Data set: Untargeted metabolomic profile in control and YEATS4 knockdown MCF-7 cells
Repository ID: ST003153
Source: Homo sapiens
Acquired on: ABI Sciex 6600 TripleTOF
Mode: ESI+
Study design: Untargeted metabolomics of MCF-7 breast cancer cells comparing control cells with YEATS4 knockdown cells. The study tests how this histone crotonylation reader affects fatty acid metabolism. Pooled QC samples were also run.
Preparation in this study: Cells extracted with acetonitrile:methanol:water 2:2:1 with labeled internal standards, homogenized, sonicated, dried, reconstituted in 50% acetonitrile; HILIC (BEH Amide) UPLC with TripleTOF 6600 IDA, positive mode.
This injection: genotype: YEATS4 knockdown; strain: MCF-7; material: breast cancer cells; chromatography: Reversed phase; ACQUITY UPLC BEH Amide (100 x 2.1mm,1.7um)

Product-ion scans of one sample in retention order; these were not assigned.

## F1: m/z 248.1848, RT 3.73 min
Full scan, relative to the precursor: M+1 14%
57.072 5, 60.081 7, 85.030 100, 86.033 52, 87.036 37, 112.051 2, 144.108 3, 146.114 2

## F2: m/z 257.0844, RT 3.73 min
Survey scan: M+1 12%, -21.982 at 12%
60.084 10, 76.920 10, 80.072 10, 85.031 70, 86.036 19, 87.033 29, 98.979 100, 112.931 19, 114.009 10, 115.012 10, 116.990 10, 130.935 10, 139.978 19, 140.922 19, 154.036 10, 154.936 19, 156.954 19, 185.033 19

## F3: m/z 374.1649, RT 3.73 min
112.065 50, 115.013 50, 131.053 50, 147.086 100, 184.951 50, 198.966 50, 200.975 50, 201.945 50, 208.950 50, 210.043 50, 224.024 50, 225.050 100, 226.960 100, 228.988 100, 234.121 50, 251.045 50, 256.978 50, 273.002 100

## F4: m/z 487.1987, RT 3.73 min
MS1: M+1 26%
112.054 100, 244.099 7

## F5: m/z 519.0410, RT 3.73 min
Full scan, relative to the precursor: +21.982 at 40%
134.035 13, 159.021 4, 160.040 4, 181.784 4, 184.210 4, 262.011 9, 266.089 100, 296.951 9, 338.973 9, 368.972 31, 386.993 9, 398.997 9, 414.970 9, 428.994 21, 459.024 35, 459.246 9, 489.248 9, 519.045 9

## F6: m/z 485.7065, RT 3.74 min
95.027 3, 112.054 100

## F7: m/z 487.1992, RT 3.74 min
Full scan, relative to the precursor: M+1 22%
112.054 100, 244.104 6

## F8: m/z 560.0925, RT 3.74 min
60.899 3, 128.168 3, 134.040 6, 143.121 3, 165.012 3, 176.912 3, 243.143 3, 265.285 3, 266.089 100, 331.013 3, 338.004 15, 368.011 12, 380.013 6, 410.040 6, 428.002 6, 459.015 6, 470.055 9, 500.075 6

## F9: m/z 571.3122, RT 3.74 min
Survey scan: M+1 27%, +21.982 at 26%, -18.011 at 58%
93.071 4, 112.056 4, 219.215 4, 230.934 4, 237.236 4, 311.272 100, 328.239 6, 335.088 4, 480.999 4

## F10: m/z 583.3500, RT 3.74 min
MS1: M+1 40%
85.105 5, 97.101 5, 98.987 7, 109.034 5, 123.120 5, 137.129 5, 145.051 5, 155.017 73, 165.172 5, 249.267 5, 267.283 15, 311.277 31, 317.074 20, 340.196 7, 341.319 100, 421.283 23, 429.332 15, 565.326 14

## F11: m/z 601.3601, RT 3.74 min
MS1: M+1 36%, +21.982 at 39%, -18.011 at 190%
109.102 4, 121.102 3, 141.167 3, 155.015 18, 261.051 4, 267.280 7, 268.281 3, 317.066 4, 335.083 5, 341.319 100, 342.332 4, 411.325 3, 421.292 7, 429.344 9, 565.343 5, 566.352 4, 583.354 3, 601.359 4

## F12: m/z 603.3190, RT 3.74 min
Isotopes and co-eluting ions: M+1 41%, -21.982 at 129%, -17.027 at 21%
109.107 8, 152.912 8, 155.022 15, 163.118 8, 189.139 8, 203.189 8, 243.031 8, 245.231 8, 252.097 8, 267.287 8, 269.239 15, 287.245 15, 341.314 100, 342.319 15, 343.313 22, 361.278 22, 421.283 15, 565.323 15

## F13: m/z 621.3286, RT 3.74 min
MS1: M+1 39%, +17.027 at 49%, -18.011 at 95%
43.979 20, 129.061 20, 144.007 20, 145.103 20, 155.018 20, 164.094 20, 199.156 20, 203.177 20, 248.839 20, 261.049 20, 269.232 100, 283.024 20, 287.245 80, 288.896 20, 317.076 40, 361.294 60, 441.254 40, 603.322 40

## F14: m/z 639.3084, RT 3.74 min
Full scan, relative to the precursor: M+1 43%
112.056 15, 134.157 2, 136.938 2, 155.011 5, 157.099 2, 163.096 2, 192.189 2, 214.159 2, 244.104 7, 246.245 2, 288.247 5, 361.294 5, 362.289 9, 442.252 5, 459.243 7, 489.005 5, 621.339 5, 639.315 100

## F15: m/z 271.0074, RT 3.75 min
56.968 4, 100.992 13, 112.054 100, 128.992 18, 134.061 3, 152.075 8, 198.982 2, 219.086 2

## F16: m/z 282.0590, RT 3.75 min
76.931 16, 82.982 16, 87.045 32, 98.102 16, 98.976 47, 110.978 16, 118.069 32, 119.088 16, 122.978 16, 128.991 63, 136.065 32, 149.999 16, 150.973 100, 152.041 16, 154.044 32, 168.983 63, 198.980 32, 241.000 32

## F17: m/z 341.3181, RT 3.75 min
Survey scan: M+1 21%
43.053 67, 46.062 33, 57.066 33, 71.086 67, 76.931 33, 81.070 67, 81.998 33, 83.086 67, 85.105 33, 93.078 67, 95.090 67, 97.078 33, 98.977 67, 109.103 33, 111.121 33, 214.959 67, 222.984 67, 341.317 100

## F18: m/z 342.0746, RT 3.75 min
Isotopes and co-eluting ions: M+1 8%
58.073 4, 70.066 11, 98.983 11, 99.097 11, 112.053 26, 150.006 47, 168.013 11, 182.988 11, 192.012 7, 210.026 100, 210.983 15, 222.026 15, 224.043 11, 228.995 15, 236.045 7, 240.998 11, 251.985 7, 259.001 7

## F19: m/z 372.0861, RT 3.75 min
70.065 24, 83.052 8, 111.042 8, 112.054 44, 129.059 16, 150.001 100, 168.015 24, 198.982 40, 210.026 32, 210.987 16, 222.033 16, 224.043 24, 226.964 16, 240.998 16, 244.976 16, 264.042 16, 271.020 16, 282.046 16

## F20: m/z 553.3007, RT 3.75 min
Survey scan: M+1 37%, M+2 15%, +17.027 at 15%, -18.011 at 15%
42.994 10, 60.051 10, 71.050 10, 112.057 10, 125.920 10, 135.117 21, 155.013 100, 198.984 10, 200.022 10, 221.763 10, 229.263 10, 237.232 21, 242.158 10, 244.095 10, 244.974 10, 251.887 10, 273.106 10, 311.273 21

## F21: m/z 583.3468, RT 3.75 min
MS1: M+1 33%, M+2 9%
71.088 6, 83.084 6, 85.102 6, 95.086 6, 98.984 6, 109.108 8, 123.121 6, 125.136 6, 145.058 6, 155.015 93, 243.042 6, 267.283 17, 299.057 6, 317.079 11, 341.317 100, 421.295 17, 429.344 26, 565.356 8

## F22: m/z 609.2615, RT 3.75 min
112.051 18, 155.015 18, 157.983 6, 184.075 6, 267.292 12, 268.170 6, 273.062 6, 300.200 18, 310.230 6, 341.332 24, 348.082 6, 421.298 18, 429.189 18, 429.326 12, 447.199 12, 459.009 12, 465.235 12, 609.260 100

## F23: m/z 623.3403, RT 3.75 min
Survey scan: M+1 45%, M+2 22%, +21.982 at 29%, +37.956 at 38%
84.101 6, 127.035 6, 155.017 6, 229.861 6, 246.265 6, 260.972 6, 265.022 6, 270.719 11, 273.269 6, 283.035 11, 290.269 6, 298.258 6, 301.270 6, 341.317 6, 363.298 11, 443.287 23, 609.277 11, 623.344 100

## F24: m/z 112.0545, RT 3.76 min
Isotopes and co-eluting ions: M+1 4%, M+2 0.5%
40.024 4, 42.034 5, 43.034 2, 52.021 9, 67.032 32, 68.016 30, 69.047 18, 82.046 2, 94.043 16, 95.026 100, 112.054 26

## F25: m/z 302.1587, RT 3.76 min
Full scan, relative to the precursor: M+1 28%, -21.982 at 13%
42.035 5, 59.062 100, 70.068 14, 85.030 7, 95.028 4, 112.053 51

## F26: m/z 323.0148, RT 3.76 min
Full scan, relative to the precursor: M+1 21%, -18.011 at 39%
98.979 60, 118.067 20, 135.011 80, 140.907 20, 146.939 20, 147.084 20, 150.004 40, 150.973 20, 154.051 20, 154.941 20, 172.074 20, 173.017 20, 184.947 20, 185.883 20, 190.972 20, 191.098 20, 203.965 20, 241.000 100

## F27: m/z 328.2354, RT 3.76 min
55.055 8, 70.066 82, 72.085 8, 86.104 13, 98.987 8, 103.048 8, 116.071 17, 154.940 8, 169.141 8, 180.074 8, 183.157 8, 196.051 8, 198.964 24, 214.959 100, 215.145 13, 226.960 17, 231.180 13, 286.983 21

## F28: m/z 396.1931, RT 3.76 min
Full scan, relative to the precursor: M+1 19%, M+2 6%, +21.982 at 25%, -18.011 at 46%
103.056 4, 112.053 3, 120.084 100, 130.057 3, 214.957 4, 249.131 10, 267.145 5

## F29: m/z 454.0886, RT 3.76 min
59.064 41, 64.066 14, 85.911 14, 103.858 14, 112.065 14, 120.082 100, 189.987 14, 232.008 41, 237.997 28, 249.138 14, 250.011 14, 256.004 14, 262.029 69, 265.027 14, 266.080 14, 267.154 14, 280.022 28, 322.041 28

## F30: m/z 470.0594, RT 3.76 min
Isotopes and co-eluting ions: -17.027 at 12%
88.050 33, 107.110 67, 137.050 33, 143.098 33, 172.087 33, 215.110 33, 225.223 33, 235.178 33, 239.134 33, 243.862 33, 249.988 33, 265.984 67, 277.989 100, 285.260 67, 338.009 100, 338.981 67, 368.994 67, 410.026 67
